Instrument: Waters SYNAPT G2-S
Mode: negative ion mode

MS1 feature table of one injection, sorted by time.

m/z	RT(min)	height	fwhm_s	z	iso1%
476.280	7.31	4.8e2	11	-	-
157.012	7.31	4.0e2	28	-	-
215.129	7.32	3.7e3	7	-	-
237.111	7.32	2.9e3	5	-	-
543.299	7.32	1.9e3	4	-	-
335.102	7.32	1.5e3	4	-	-
443.193	7.32	8.1e2	4	-	-
197.118	7.32	6.9e2	6	-	-
397.168	7.32	6.7e2	7	-	-
790.546	7.32	4.3e2	9	-	-
503.189	7.35	2.1e3	5	-	-
351.217	7.35	1.9e3	8	-	-
415.197	7.35	1.0e3	6	-	-
667.275	7.35	5.9e2	9	-	-
327.217	7.35	5.7e2	5	-	-
395.210	7.35	4.6e2	16	-	-
345.228	7.37	3.1e3	3	-	-
367.210	7.37	1.4e3	6	-	-
649.356	7.37	5.3e2	5	-	-
227.130	7.37	4.2e2	8	-	-
405.189	7.37	4.2e2	12	-	-
279.125	7.39	3.5e3	9	1	23
251.130	7.39	2.5e3	10	1	21
149.061	7.39	5.5e2	9	-	-
311.622	7.39	4.1e2	13	-	-
546.281	7.39	4.1e2	32	-	-
429.213	7.40	3.9e3	4	-	-
451.194	7.40	1.8e3	4	-	-
487.305	7.40	1.4e3	3	-	-
554.316	7.40	1.3e3	7	1	41
449.149	7.40	1.2e3	4	-	-
509.276	7.40	6.5e2	5	-	-
735.373	7.42	4.0e3	9	1	40
353.233	7.42	2.8e3	4	1	22
446.133	7.42	2.1e3	11	-	-
464.183	7.42	2.0e3	4	1	25
424.151	7.42	1.4e3	4	-	-
820.184	7.42	1.3e3	11	1	55
195.101	7.42	1.2e3	3	-	-
599.286	7.42	1.2e3	9	1	40
447.136	7.42	1.1e3	6	-	-
632.195	7.42	8.3e2	7	-	-
421.220	7.42	8.3e2	4	-	-
888.171	7.42	6.2e2	8	-	-
353.113	7.44	3.5e3	5	-	-
752.197	7.44	2.3e3	10	1	30
497.277	7.44	2.1e3	8	-	-
169.087	7.44	1.9e3	5	-	-
78.959	7.44	1.9e3	5	-	-
443.082	7.44	1.6e3	4	-	-
191.069	7.44	9.9e2	3	-	-
511.069	7.44	9.0e2	4	-	-
505.203	7.44	8.7e2	6	1	25
476.274	7.44	8.7e2	4	-	-
421.099	7.44	7.2e2	3	-	-
325.203	7.44	6.0e2	4	-	-
375.095	7.44	5.7e2	4	-	-
217.085	7.44	5.7e2	4	-	-
836.533	7.44	5.5e2	16	-	-
345.135	7.44	4.5e2	11	-	-
543.257	7.44	4.1e2	5	-	-
417.189	7.46	3.1e3	4	-	-
331.191	7.46	2.7e3	5	-	-
313.180	7.46	2.7e3	4	-	-
349.202	7.46	2.0e3	4	-	-
685.360	7.46	1.3e3	4	-	-
423.277	7.46	8.9e2	7	-	-
678.192	7.46	6.4e2	7	-	-
289.182	7.46	4.8e2	4	-	-
371.152	7.46	4.5e2	7	-	-
242.176	7.47	4.0e3	3	-	-
779.399	7.47	3.7e3	9	1	38
335.101	7.49	4.0e3	6	1	20
823.425	7.49	2.8e3	8	1	46
556.332	7.49	1.4e3	6	-	-
403.088	7.49	1.3e3	5	-	-
663.374	7.49	1.2e3	5	-	-
729.345	7.49	9.7e2	5	-	-
446.149	7.49	9.3e2	5	-	-
395.245	7.49	6.3e2	8	-	-
675.340	7.49	5.8e2	10	-	-
283.109	7.49	5.5e2	11	-	-
661.359	7.51	2.9e3	4	1	33
397.259	7.51	2.6e3	5	-	-
269.130	7.51	1.9e3	4	-	-
293.141	7.51	1.4e3	9	-	-
478.262	7.51	9.2e2	6	-	-
551.256	7.51	5.1e2	16	-	-
394.227	7.51	5.0e2	12	-	-
594.281	7.51	4.5e2	33	-	-
459.165	7.54	2.9e3	5	1	19
553.337	7.54	2.9e3	5	1	36
277.109	7.54	1.7e3	5	-	-
517.315	7.54	1.2e3	9	-	-
621.326	7.54	1.1e3	4	-	-
333.128	7.54	1.0e3	5	-	-
355.111	7.54	8.6e2	6	-	-
527.152	7.54	7.5e2	5	-	-
227.129	7.54	5.3e2	8	-	-
867.451	7.55	2.3e3	8	1	51
